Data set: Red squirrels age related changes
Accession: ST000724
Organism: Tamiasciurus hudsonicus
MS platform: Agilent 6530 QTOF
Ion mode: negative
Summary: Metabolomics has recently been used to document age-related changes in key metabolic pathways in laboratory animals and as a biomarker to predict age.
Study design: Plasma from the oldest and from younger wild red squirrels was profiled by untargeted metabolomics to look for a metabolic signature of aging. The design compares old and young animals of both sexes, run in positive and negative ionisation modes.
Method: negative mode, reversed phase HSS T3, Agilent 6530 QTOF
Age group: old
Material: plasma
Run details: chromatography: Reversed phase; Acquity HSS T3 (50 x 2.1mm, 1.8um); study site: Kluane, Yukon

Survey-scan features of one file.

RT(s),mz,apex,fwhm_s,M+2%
1212,418.019,2.1e3,5,-
1212,387.134,1.8e3,5,-
1212,407.280,1.3e3,5,-
1212,567.283,4.0e3,8,-
1212,420.014,2.1e3,5,36
1212,492.045,1.3e3,5,-
1212,386.104,1.3e3,5,-
1213,391.285,7.8e3,4,-
1213,627.374,1.6e3,5,-
1213,203.886,1.6e3,20,-
1214,277.145,3.9e3,5,-
1214,567.299,4.2e3,5,-
1214,215.869,2.0e3,32,-
1214,134.864,1.6e3,8,-
1215,379.211,2.5e3,5,-
1215,347.200,2.5e3,6,42
1215,313.235,2.0e3,10,-
1215,436.088,1.7e3,6,-
1215,257.820,2.1e3,21,-
1215,467.299,1.3e3,5,-
1216,471.259,2.0e3,6,-
1216,267.196,1.7e3,9,-
1217,279.866,1.8e3,17,-
1217,280.622,1.4e3,42,-
1218,653.354,1.3e3,5,-
1218,243.196,7.1e3,5,-
1218,242.945,2.3e3,22,-
1218,219.846,1.6e3,10,-
1218,136.892,1.5e3,23,-
1219,437.290,2.3e3,4,-
1220,215.165,4.7e3,9,-
1220,391.285,8.0e3,5,-
1220,379.242,1.9e3,3,-
1221,401.233,2.7e3,5,-
1221,383.186,1.6e3,3,-
1221,679.370,1.6e3,8,-
1222,283.191,4.5e3,5,-
1222,447.261,2.8e3,5,-
1222,190.928,1.4e3,55,-
1222,287.612,1.3e3,25,-
1223,397.223,5.0e3,5,10
1223,413.218,6.1e3,8,-
1224,490.274,1.4e3,5,-
1224,582.341,1.5e3,6,-
1225,453.211,6.3e3,5,9
1225,443.183,2.8e3,5,31
1225,162.839,2.8e3,42,-
1225,678.370,2.6e3,11,-
1225,421.201,2.2e3,5,-
1225,771.449,1.5e3,3,-
1225,610.365,1.3e3,13,-
1225,405.114,3.0e3,5,-
1225,407.279,1.7e3,5,-
1225,521.199,1.4e3,5,-
1226,271.192,6.4e3,4,-
1226,160.842,2.9e3,42,-
1226,609.364,3.3e3,13,-
1226,449.219,2.1e3,6,-
1226,110.976,1.8e3,128,-
1227,257.131,4.9e3,5,43
1229,239.165,3.0e3,4,-
1230,529.152,2.5e3,4,-
1230,475.306,7.5e3,4,-
1230,567.316,3.8e3,12,-
1230,511.281,1.7e3,3,-
1230,145.928,1.4e3,88,-
1231,809.432,5.5e3,6,18
1231,447.260,1.4e3,6,-
1231,269.838,1.5e3,4,-
1232,612.317,4.2e3,4,-
1232,433.200,2.8e3,5,52
1232,119.908,2.2e3,125,-
1232,279.198,1.5e3,4,-
1232,217.866,1.3e3,10,-
1232,455.182,3.5e3,4,33
1232,795.451,1.9e3,4,-
1232,527.187,1.4e3,4,-
1232,219.848,1.4e3,28,-
1233,134.864,1.7e3,5,-
1233,557.206,1.5e3,4,-
1233,287.612,1.4e3,20,-
1234,627.374,3.4e3,6,-
1234,805.509,1.7e3,4,17
1235,241.180,1.4e3,5,-
1235,543.256,4.7e3,5,10
1235,507.207,2.1e3,6,-
1235,895.508,1.6e3,5,55
1235,570.119,1.4e3,4,-
1235,531.299,1.3e3,13,-
1236,532.145,3.4e3,5,-
1236,537.237,3.3e3,6,-
1236,534.145,2.4e3,5,-
1236,568.123,1.6e3,4,-
1236,905.536,1.5e3,4,-
1236,526.182,1.5e3,5,-
1236,503.270,2.3e3,5,-
1236,667.406,2.1e3,4,-
1236,605.228,1.7e3,6,-
1236,477.284,1.5e3,3,-
1236,725.502,1.5e3,3,-
1236,611.245,1.5e3,5,-
1237,623.380,3.0e3,4,-
1237,431.338,2.1e3,4,-
1237,389.221,1.6e3,5,-
1238,317.212,2.9e3,5,-
1238,497.344,1.3e3,5,-
1238,566.276,2.5e3,15,-
1238,243.196,1.6e3,5,-
1239,426.136,3.1e3,4,-
1240,335.223,7.7e3,5,6
1241,483.331,2.0e3,4,-
1241,315.249,1.7e3,6,-
1241,377.260,1.4e3,3,-
1242,392.287,2.6e3,5,-
1242,361.204,1.4e3,5,-
1242,389.261,1.4e3,4,-
1243,271.835,1.4e3,11,-
1244,269.839,1.6e3,21,-
1244,377.270,1.4e3,9,-
1245,255.823,1.8e3,22,-
1245,543.167,1.7e3,5,-
1245,288.620,4.6e3,157,-
1245,163.897,2.7e3,152,-
1246,248.961,1.7e3,32,-
1246,134.864,1.5e3,25,-
1246,309.206,1.4e3,9,-
1247,289.122,1.6e3,59,-
1247,279.867,1.6e3,15,-
1247,134.892,3.2e3,70,-
1247,145.927,1.3e3,33,-
1248,383.186,2.3e3,4,-
1248,459.261,1.6e3,5,-
1248,229.180,1.4e3,6,-
1248,441.211,1.6e3,5,-
1249,164.926,2.3e3,33,-
1249,257.212,2.2e3,5,-
1250,257.210,2.4e3,4,-
1250,480.309,1.3e3,6,-
1250,437.289,1.8e3,5,-
1250,512.321,1.4e3,6,-
1251,253.181,8.6e3,5,-
1252,269.212,2.2e3,13,-
1252,289.127,1.5e3,3,-
1252,390.221,1.3e3,10,-
1253,351.230,3.7e3,4,41
1253,383.240,3.0e3,5,-
1253,365.233,3.6e3,5,-
1253,361.223,2.4e3,5,-
1253,287.612,1.4e3,21,-
1254,242.944,2.0e3,20,-
1254,377.272,1.5e3,3,-
1255,313.238,3.0e3,14,-
1255,235.134,2.9e3,4,-
1255,309.206,1.4e3,5,-
1256,293.211,1.6e3,4,-
1257,389.218,6.1e3,10,-
1257,283.192,1.9e3,4,-
1257,377.272,1.5e3,3,-
1258,513.283,4.2e3,4,-
1258,503.258,1.5e3,5,-
1258,481.273,5.5e3,5,39
1258,136.892,1.5e3,36,-
1259,329.232,4.6e3,4,-
1260,425.200,3.4e3,4,17
1260,357.264,2.8e3,5,-
1260,131.945,2.3e3,80,-
1261,309.170,3.0e3,4,-
1261,381.170,3.0e3,5,-
1261,269.211,1.6e3,6,-
1261,144.923,5.8e3,67,-
1261,465.322,4.4e3,5,-
1261,129.936,1.7e3,23,-
1262,301.157,2.8e3,13,-
1262,313.233,6.6e3,4,-
1262,355.214,1.7e3,4,-
1263,289.122,1.8e3,16,-
1263,117.928,1.7e3,145,-
1263,173.926,2.1e3,18,-
1265,429.213,1.8e3,4,-
1265,243.195,1.3e3,4,-
1266,913.475,2.8e3,4,21
1266,293.210,1.4e3,7,-
1267,379.249,8.9e3,4,9
1267,473.275,2.9e3,5,-
1267,377.246,2.3e3,4,-
1268,465.294,1.8e3,3,-
1269,399.237,6.3e3,5,-
1271,295.227,1.3e3,5,-
1273,250.145,5.8e3,5,-
1273,297.206,1.3e3,5,-
1274,595.385,4.8e3,4,-
1275,477.322,4.5e3,4,-
1275,467.293,1.6e3,4,-
1275,305.180,2.5e3,4,-
1275,379.250,2.4e3,4,-
1276,593.369,6.6e3,5,-
1276,452.281,4.1e3,4,-
1276,488.258,3.8e3,4,35
1276,376.221,2.0e3,10,-
1276,453.281,1.6e3,3,-
